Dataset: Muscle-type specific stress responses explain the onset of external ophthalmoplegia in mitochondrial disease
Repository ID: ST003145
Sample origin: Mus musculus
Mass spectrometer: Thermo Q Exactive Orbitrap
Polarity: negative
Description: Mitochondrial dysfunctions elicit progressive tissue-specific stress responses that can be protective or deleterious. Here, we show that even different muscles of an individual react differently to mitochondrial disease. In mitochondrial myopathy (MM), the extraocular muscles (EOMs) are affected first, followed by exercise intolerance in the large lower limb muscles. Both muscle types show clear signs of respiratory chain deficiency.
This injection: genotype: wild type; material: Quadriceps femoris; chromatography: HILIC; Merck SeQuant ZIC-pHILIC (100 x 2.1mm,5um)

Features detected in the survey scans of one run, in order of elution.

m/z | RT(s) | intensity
256.993 | 575 | 6.8e5
194.993 | 575 | 6.7e5
97.005 | 575 | 5.0e5
72.009 | 576 | 9.0e5
300.860 | 576 | 8.3e5
255.963 | 576 | 7.6e5
294.949 | 576 | 6.4e5
262.904 | 576 | 3.6e5
74.025 | 576 | 3.2e5
218.914 | 576 | 2.9e5
436.774 | 578 | 2.4e6
338.816 | 578 | 1.6e6
218.007 | 578 | 1.4e6
438.772 | 578 | 9.9e5
174.018 | 578 | 6.3e5
355.920 | 578 | 6.0e5
332.905 | 578 | 4.2e5
211.973 | 578 | 3.8e5
260.906 | 579 | 2.2e6
292.828 | 579 | 1.4e6
300.130 | 579 | 7.7e5
498.774 | 579 | 6.4e5
400.816 | 579 | 6.1e5
455.876 | 579 | 4.1e5
188.981 | 579 | 3.7e5
493.832 | 579 | 3.6e5
674.646 | 579 | 3.1e5
154.916 | 580 | 4.0e6
298.862 | 580 | 3.4e6
360.862 | 580 | 6.6e5
156.007 | 580 | 5.3e5
393.876 | 580 | 4.6e5
512.685 | 580 | 4.5e5
636.688 | 580 | 4.1e5
179.930 | 580 | 2.3e5
336.818 | 581 | 5.1e6
254.872 | 581 | 1.3e6
536.730 | 581 | 9.9e5
240.857 | 581 | 4.1e5
538.728 | 581 | 3.6e5
500.772 | 581 | 3.1e5
200.904 | 582 | 2.0e6
398.818 | 582 | 1.8e6
216.916 | 582 | 1.8e6
374.774 | 582 | 1.1e6
376.772 | 582 | 4.3e5
293.919 | 582 | 4.0e5
195.051 | 582 | 2.7e5
60.980 | 583 | 5.8e6
159.066 | 583 | 1.1e6
474.730 | 583 | 6.5e5
598.731 | 583 | 4.5e5
256.870 | 583 | 3.1e5
59.014 | 585 | 2.7e6
294.826 | 585 | 4.4e5
242.895 | 585 | 3.9e5
238.865 | 585 | 3.3e5
199.909 | 585 | 3.1e5
298.114 | 586 | 1.4e6
158.970 | 586 | 4.5e5
166.054 | 586 | 3.6e5
131.035 | 586 | 3.5e5
197.022 | 586 | 2.6e5
361.876 | 587 | 2.4e6
317.886 | 587 | 7.5e5
96.970 | 587 | 3.8e5
173.009 | 587 | 3.8e5
60.981 | 588 | 8.3e6
261.919 | 588 | 4.0e6
323.920 | 588 | 1.7e6
318.096 | 588 | 1.4e6
342.945 | 588 | 1.1e6
263.917 | 588 | 5.8e5
181.972 | 588 | 4.6e5
59.985 | 588 | 4.3e5
179.974 | 589 | 6.4e6
386.935 | 589 | 1.8e6
424.890 | 589 | 1.3e6
549.904 | 589 | 7.9e5
171.006 | 589 | 7.6e5
165.041 | 589 | 6.7e5
612.922 | 589 | 6.6e5
368.924 | 589 | 6.4e5
279.930 | 589 | 4.5e5
80.965 | 589 | 3.7e5
85.030 | 589 | 3.4e5
129.020 | 589 | 3.1e5
449.949 | 590 | 3.3e6
288.975 | 590 | 3.1e6
79.957 | 590 | 2.9e6
202.990 | 590 | 2.6e6
221.984 | 590 | 3.3e5
91.668 | 590 | 2.0e5
93.973 | 592 | 1.3e6
381.110 | 592 | 7.6e5
576.961 | 592 | 6.5e5
451.946 | 592 | 6.2e5
61.006 | 593 | 8.5e6
574.964 | 593 | 1.8e6
699.981 | 593 | 9.9e5
225.962 | 593 | 3.9e5
537.007 | 594 | 5.1e6
411.993 | 594 | 2.9e6
124.046 | 594 | 2.0e6
787.041 | 594 | 1.7e6
205.953 | 594 | 1.4e6
662.024 | 595 | 2.5e6
418.027 | 595 | 2.1e6
251.026 | 595 | 1.4e6
793.074 | 595 | 1.1e6
169.993 | 595 | 9.5e5
413.989 | 595 | 5.3e5
79.957 | 596 | 7.0e6
83.495 | 596 | 5.4e6
124.002 | 596 | 4.6e6
88.041 | 596 | 4.5e6
124.013 | 596 | 3.8e6
124.044 | 596 | 3.5e6
123.970 | 596 | 2.8e6
749.086 | 596 | 2.2e6
124.002 | 596 | 2.1e6
123.999 | 596 | 1.1e6
124.015 | 596 | 8.3e5
789.037 | 596 | 5.8e5
191.020 | 596 | 4.8e5
55.452 | 596 | 4.3e5
624.068 | 597 | 3.7e6
543.041 | 597 | 3.5e6
374.037 | 597 | 2.7e6
668.057 | 597 | 2.3e6
151.983 | 597 | 1.6e6
545.037 | 597 | 8.3e5
81.953 | 597 | 6.5e5
91.022 | 597 | 4.4e5
125.007 | 598 | 7.3e6
293.012 | 598 | 1.2e6
250.020 | 598 | 8.5e5
305.074 | 598 | 5.9e5
376.033 | 598 | 4.2e5
61.006 | 600 | 7.6e6
543.061 | 600 | 1.1e6
84.493 | 600 | 5.8e5
80.965 | 600 | 3.9e5
630.123 | 601 | 5.1e6
93.973 | 601 | 3.2e6
755.140 | 601 | 2.1e6
668.081 | 601 | 5.5e5
83.495 | 602 | 6.9e6
125.963 | 602 | 4.3e6
761.195 | 602 | 1.9e6
123.000 | 602 | 1.4e6
346.056 | 602 | 1.1e6
150.990 | 602 | 1.1e6
165.019 | 602 | 1.0e6
683.667 | 602 | 5.5e5
56.125 | 602 | 3.7e5
125.005 | 603 | 3.3e6
252.055 | 603 | 1.0e6
111.948 | 603 | 7.8e5
89.038 | 603 | 4.5e5
112.052 | 604 | 4.8e6
380.092 | 604 | 2.7e6
767.250 | 604 | 1.6e6
88.038 | 604 | 1.1e6
124.017 | 604 | 7.2e5
674.135 | 604 | 5.5e5
636.178 | 605 | 5.6e6
304.071 | 605 | 4.9e6
642.233 | 605 | 2.0e6
773.304 | 605 | 1.9e6
648.287 | 605 | 1.4e6
680.190 | 605 | 6.0e5
220.094 | 605 | 5.2e5
762.197 | 605 | 4.2e5
118.051 | 605 | 3.8e5
261.132 | 607 | 8.3e6
255.077 | 607 | 6.4e6
392.201 | 607 | 3.1e6
131.059 | 607 | 1.4e6
654.342 | 607 | 8.4e5
90.045 | 607 | 7.1e5
56.798 | 607 | 4.1e5
517.216 | 608 | 2.0e6
779.359 | 608 | 1.6e6
523.270 | 608 | 7.4e5
88.019 | 608 | 7.1e5
805.205 | 608 | 5.8e5
130.068 | 608 | 5.7e5
293.033 | 609 | 4.8e6
60.997 | 609 | 2.0e6
179.056 | 609 | 1.4e6
119.035 | 609 | 8.9e5
549.116 | 609 | 5.7e5
88.062 | 609 | 5.4e5
61.006 | 610 | 8.0e6
112.052 | 610 | 7.6e6
60.980 | 610 | 6.0e6
310.126 | 610 | 2.7e6
299.088 | 610 | 2.0e6
555.173 | 610 | 5.5e5
